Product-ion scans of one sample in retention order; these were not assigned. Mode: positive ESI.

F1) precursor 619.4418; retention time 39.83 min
186.1258|11 226.9450|9 231.1652|10 244.1649|12 245.9770|14 249.1094|10 249.1440|10 262.2687|11 264.1791|13 267.1746|14 268.1345|12 293.7108|17 297.7803|11 298.1786|13 322.2760|13 329.1715|10 330.8951|11 331.2280|13 349.2083|34 350.2173|10 351.8875|13 368.3082|11 396.2562|11 409.2724|11 418.2132|11 448.6516|15 485.1792|22 486.1731|16 575.2285|13 582.8286|12 594.7103|15 599.3758|14 605.3507|10 616.4537|16 617.3813|19 619.4385|100

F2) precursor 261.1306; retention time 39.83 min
104.1235|34 177.1493|21 211.9906|11 230.1111|22 243.2117|22 248.0088|12 248.1247|15 261.1288|100

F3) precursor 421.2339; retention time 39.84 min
142.0619|20 142.9404|39 218.9359|17 221.0600|14 222.9080|28 223.0665|21 226.9510|16 244.8895|23 247.9618|15 265.9698|10 295.0887|18 298.1649|9 308.9171|13 309.0988|19 339.1442|18 350.2173|20 355.1446|21 357.1458|17 361.0915|11 365.1811|11 401.3960|20 405.3467|20 418.2254|14 419.3105|32 419.3406|13 421.2310|100

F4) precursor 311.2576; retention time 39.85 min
74.0232|1 112.0208|5 119.0146|6 153.1958|5 155.1864|4 172.1162|6 191.7742|7 212.1008|5 218.1510|4 238.1269|5 267.1650|3 269.0832|8 271.1328|5 274.7407|4 276.1766|3 277.7290|6 296.2962|5 307.9601|3 309.1294|10 309.2062|5 309.2354|3 309.3578|2 311.2549|100

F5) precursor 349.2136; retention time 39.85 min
178.1302|8 195.9141|15 221.9719|12 225.0972|7 235.8916|6 239.1316|9 286.3230|13 286.7236|7 303.1934|15 307.2659|12 317.1975|8 334.2249|11 345.6734|3 347.1282|7 347.2060|14 347.2562|9 347.3024|9 347.3506|4 349.2131|100

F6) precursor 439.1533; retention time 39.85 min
74.9846|14 119.0840|16 139.0766|16 187.0334|9 203.1142|14 218.1481|12 219.1604|13 221.1015|12 236.9712|14 248.8240|16 279.2259|15 290.2200|8 293.7238|11 303.2315|11 305.6817|10 315.1605|10 320.8638|14 323.1444|13 333.2366|9 338.2403|18 338.2946|11 347.4024|12 361.8859|9 370.8703|14 371.1641|100 372.1569|20 373.1719|12 373.2182|17 374.0140|9 389.1757|10 392.1653|15 421.6861|10 437.1912|12 437.2499|15 437.2933|14 437.3284|8

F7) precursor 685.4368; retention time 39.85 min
111.0377|23 214.1391|21 247.0733|18 265.9635|18 267.1812|24 269.1746|18 317.2111|63 320.2263|33 349.2101|32 351.2139|21 358.1497|21 371.1576|29 389.1697|18 397.0090|25 407.2874|23 485.1749|19 485.2064|20 496.8371|25 520.3303|21 526.1035|19 541.4418|18 546.2424|27 563.0676|20 564.4040|21 571.6662|18 579.3721|20 609.3901|19 615.4936|18 681.5511|22 682.5121|23 682.7251|21 683.1149|19 683.4275|29 683.5810|19 683.9261|22 685.4392|100

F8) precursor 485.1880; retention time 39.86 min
130.1586|89 203.0632|38 235.1194|47 249.1064|79 291.2340|66 316.8434|83 337.2424|79 341.1179|70 347.1837|60 349.2122|43 350.2256|75 367.1757|47 371.1691|38 401.1811|51 404.2824|43 413.1648|85 421.1512|74 430.3851|98 440.2782|72 441.1676|60 441.2845|98 443.3007|57 445.9555|38 451.3183|42 480.6956|32 482.2922|92 482.9353|49 483.2531|81 483.3059|100 483.3593|36

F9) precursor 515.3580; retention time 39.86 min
118.0812|21 184.0748|18 188.1066|15 202.1403|16 238.1484|21 240.9188|12 244.8928|16 251.2519|16 303.1588|17 312.1417|17 320.2975|11 342.2466|21 369.2315|18 379.1783|14 391.3027|21 400.8346|25 413.2578|10 414.2166|19 417.2982|16 430.2112|14 447.3552|10 451.1282|14 459.2160|16 459.2544|12 468.3608|13 470.3645|24 477.2525|15 482.2886|20 495.9783|12 497.8662|18 501.1245|11 512.3127|22 512.5334|16 513.3639|18 513.4111|22 515.3597|100

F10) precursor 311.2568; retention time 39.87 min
51.0446|3 83.9710|4 142.9381|3 170.1051|3 178.1170|3 209.1882|5 210.1242|4 232.0493|4 233.8342|4 239.9751|1 246.0957|1 247.8085|2 249.1410|3 255.0431|3 264.9007|4 268.3055|5 284.3274|4 288.8663|5 309.1437|10 309.2127|4 309.2845|3 311.2559|100

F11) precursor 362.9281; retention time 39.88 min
158.9648|65 159.9700|21 175.0538|21 186.1206|21 203.0576|20 208.9179|14 226.1817|15 226.9508|100 226.9811|24 227.9440|7 235.1072|27 268.2943|15 294.9387|13 303.1727|17 307.1161|18 307.2242|21 320.8603|7 321.0242|21 360.2834|12 361.1220|17 361.1523|20 361.2568|45

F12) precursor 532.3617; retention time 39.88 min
109.1013|20 211.7679|27 239.1562|16 250.9652|21 278.9668|13 297.2317|22 326.2158|17 332.1483|24 350.2182|20 358.1461|19 368.1444|17 371.1730|12 396.9497|14 415.6671|16 439.1230|16 447.2838|15 455.2990|20 493.9641|17 494.0791|13 511.8044|14 513.7365|13 529.3705|18 529.3959|29 530.1382|12 530.3223|16 530.4043|17 532.3545|100

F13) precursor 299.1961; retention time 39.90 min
124.9275|7 181.0677|15 228.1724|14 245.2261|15 270.1121|14 275.9521|5 280.2440|21 297.2398|26 299.1967|100

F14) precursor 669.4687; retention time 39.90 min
157.1301|28 166.0005|32 174.1261|38 186.1179|29 226.9516|28 233.1839|43 251.1575|26 256.0002|36 269.0312|35 299.1689|34 332.2137|31 342.2247|30 343.2262|29 367.2597|34 371.1655|31 381.2573|37 397.2154|40 416.7547|41 430.9715|29 434.6915|53 493.3368|34 510.3477|44 527.3135|31 537.9167|38 545.3738|31 563.4361|29 580.3256|32 598.8945|28 602.5165|29 651.3647|39 667.4122|46 667.4539|30 667.5487|29 669.4725|100

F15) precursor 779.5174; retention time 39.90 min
151.1105|25 186.2292|19 189.1201|24 203.0888|19 208.0679|19 215.1212|22 226.9842|18 283.0043|21 317.2119|17 320.2408|23 359.2650|23 369.9097|19 407.1672|17 414.1925|19 423.2398|23 431.2647|22 435.1809|20 441.4143|20 478.1787|20 478.2744|23 517.4128|18 518.3408|27 597.3234|22 606.4041|18 611.3954|19 630.7108|17 643.1342|22 693.0123|19 708.4915|20 737.4813|21 739.5786|17 742.2476|24 775.4670|31 775.6201|19 777.5622|21 779.5131|100

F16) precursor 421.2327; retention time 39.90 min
95.0590|23 136.1137|34 178.1250|22 226.2596|23 247.1641|22 269.1813|23 284.9349|24 297.1118|24 297.1804|15 308.9139|17 315.6693|10 334.6761|23 346.2100|17 350.2017|17 352.2237|19 353.1650|17 356.1578|13 357.1607|25 365.2119|17 375.2114|28 378.6907|19 405.3992|21 419.0357|11 419.2704|40 421.2287|100

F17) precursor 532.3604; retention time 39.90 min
201.1180|58 277.1461|43 283.2621|37 311.2500|37 323.7312|49 357.1532|40 359.0577|31 382.1666|33 399.2635|50 470.3346|42 486.2237|41 490.3418|38 491.1040|34 492.4316|34 493.3678|43 494.0925|31 497.5337|38 514.3590|37 529.3607|88 529.4577|36 530.3709|61 530.4238|100 530.4742|38 532.3629|84

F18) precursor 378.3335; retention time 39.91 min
140.1012|22 186.0881|10 215.1650|17 241.9202|21 245.1233|21 255.1575|29 262.9137|16 308.9034|15 311.2500|24 376.2446|22 376.2928|20 378.3352|100

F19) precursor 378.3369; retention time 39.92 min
179.0874|15 212.8578|13 268.2621|14 271.1692|22 289.0492|20 302.0935|22 311.1169|9 311.2608|12 312.2687|15 328.0184|11 333.1572|6 335.1969|12 354.1078|11 354.1527|16 376.2025|21 376.2462|18 376.2854|23 378.3345|100

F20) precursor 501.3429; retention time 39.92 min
120.9844|15 158.9681|48 213.0871|11 214.7686|10 215.1039|12 226.9566|42 228.9544|14 246.1210|12 294.1164|22 299.1934|15 302.2284|11 342.2691|12 347.2176|12 357.2888|16 362.9262|20 365.2768|13 367.1860|24 387.1522|12 432.3561|11 435.1743|11 436.1735|11 436.2815|11 457.3262|13 476.4010|22 477.3965|14 477.4270|12 496.7979|12 498.2530|10 498.3645|22 498.4040|15 499.3067|16 499.3688|12 499.4200|16 501.3378|100

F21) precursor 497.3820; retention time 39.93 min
100.0624|37 131.1159|49 137.0087|50 137.1298|32 146.1184|43 152.9967|51 158.9665|33 202.0699|45 202.1010|45 226.9507|100 262.0567|54 271.3231|36 276.1539|28 297.2286|30 323.6778|21 351.1647|36 353.6963|21 363.9172|36 411.1706|34 419.2315|29 430.9140|64 431.2113|29 431.3600|24 437.3997|36 441.8076|26 444.6969|28 455.3335|40 457.1178|25 457.3474|31 478.3400|31 494.4732|30 495.3119|35 495.3670|36 495.6858|21 495.8496|21 497.3764|86

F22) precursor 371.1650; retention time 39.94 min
88.1014|8 123.0804|6 125.0209|6 129.9841|6 136.0488|5 156.1767|7 159.2038|5 161.1345|7 175.1566|7 182.1614|4 193.1154|6 230.8693|10 232.9289|6 248.9654|7 260.7863|4 265.0919|7 273.1345|5 289.0423|5 292.9236|6 314.2892|4 324.3364|5 325.3491|9 327.2227|8 360.6916|7 368.3164|7 368.3928|6 368.4263|18 369.2754|11 369.3630|7 369.3991|6 369.4418|6 371.1642|100

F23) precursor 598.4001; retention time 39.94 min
193.0905|15 218.1248|11 254.1927|15 269.0672|12 271.1527|11 310.1353|15 313.3309|11 314.3421|13 319.2060|13 331.1452|12 374.9457|13 404.3148|15 409.2288|13 418.2992|12 419.3494|12 421.2087|12 424.8741|12 440.0574|13 463.2659|14 465.2329|12 561.4457|11 579.3241|13 582.3735|13 595.3274|14 595.3796|40 595.5264|11 596.2498|13 596.3421|12 596.3892|28 596.4412|12 598.4001|100

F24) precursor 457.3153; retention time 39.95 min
149.1294|14 203.0804|12 217.9867|14 308.2921|9 349.2179|12 371.1541|8 388.2642|10 388.2917|7 393.2101|14 404.2188|15 408.2034|12 413.2662|18 414.2759|12 414.3134|11 418.2382|14 441.2307|12 447.2841|8 452.2319|10 455.2187|9 455.2527|11 455.3095|33 455.3630|8 455.6771|7 455.7808|16 457.3158|100

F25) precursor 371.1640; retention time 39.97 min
73.1054|4 77.9130|10 137.1273|9 159.1234|12 195.1077|5 215.1796|7 226.9992|10 240.1693|9 258.0888|8 267.1943|8 282.0548|4 289.2112|10 304.9693|9 314.2044|7 316.1041|13 319.8422|9 324.3362|11 327.1901|12 336.2826|10 339.1812|7 353.2173|10 354.0514|8 355.3062|11 368.4209|8 369.1297|6 369.2653|28 369.3858|8 369.4342|11 371.1617|100

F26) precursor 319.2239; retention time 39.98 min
173.0936|58 177.1416|73 198.2036|73 249.0092|63 317.1162|79 317.2088|100

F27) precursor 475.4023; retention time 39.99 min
118.9974|19 121.0159|27 122.9900|21 137.0017|27 139.9342|21 152.9979|24 155.0281|21 166.9810|21 171.0145|25 172.0147|37 172.1151|25 175.1014|23 203.0607|19 221.1077|62 223.1145|46 240.1141|20 240.9963|21 280.1810|28 299.1926|19 309.0890|22 329.6776|28 371.1825|23 379.8841|18 391.3116|19 408.7383|24 455.2104|21 457.2794|28 457.3772|18 472.3275|36 473.0867|21 473.2139|24 473.3442|76 473.3968|40 473.4501|21 475.3999|100

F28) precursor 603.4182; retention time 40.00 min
90.9753|21 134.0772|21 178.9943|15 181.0009|17 194.9995|17 202.0897|26 288.1876|21 323.9820|17 349.1772|14 363.0299|15 375.2426|18 414.6869|24 420.3481|16 422.4058|16 433.3534|19 435.1688|18 447.2886|16 471.3492|14 505.3237|17 517.4495|17 533.3278|22 541.4472|18 543.5087|16 545.2025|18 564.3718|15 568.3810|15 570.3362|16 578.3536|17 582.5129|15 600.4130|18 600.5270|17 601.3312|15 601.3795|19 601.4357|30 601.4758|43 603.4116|100

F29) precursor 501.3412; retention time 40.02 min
117.0548|9 122.0148|11 132.9029|12 226.9544|22 235.0618|10 245.1173|14 275.1137|10 299.1898|8 367.1647|11 368.2746|12 369.7608|6 372.1551|12 385.1862|12 407.1233|10 435.1838|12 435.2974|10 436.1771|27 438.2362|10 455.3335|12 457.3517|10 459.3530|11 468.2969|10 476.3943|16 494.0973|8 494.4378|8 498.3716|12 498.8836|8 499.2884|11 499.3704|20 501.3427|100

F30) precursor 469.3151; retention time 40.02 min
128.1403|17 146.1400|15 202.8056|23 261.1817|22 265.1406|17 299.1863|23 360.4160|27 371.1715|30 373.9991|16 378.2808|17 385.2252|27 400.1942|15 411.2755|22 412.3571|27 419.2559|18 424.7841|21 426.1626|20 452.1559|22 457.4027|25 466.3405|12 466.8346|31 467.1957|18 467.2258|21 467.2796|22 467.3161|16 467.3947|21 467.5655|35 467.7848|21 469.3141|100

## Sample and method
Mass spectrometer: maXis
Study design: Mass spectrometry of mouse samples from a maternal immune stimulation model of autism. Samples cover feces, intestine, cecum, brain and serum, plus plant feed and control runs.
Sample: dose: 2 mg per 100 uL; run type: medium control; material: plant feed
Dataset: Autism MIA mouse model 20140808
Repository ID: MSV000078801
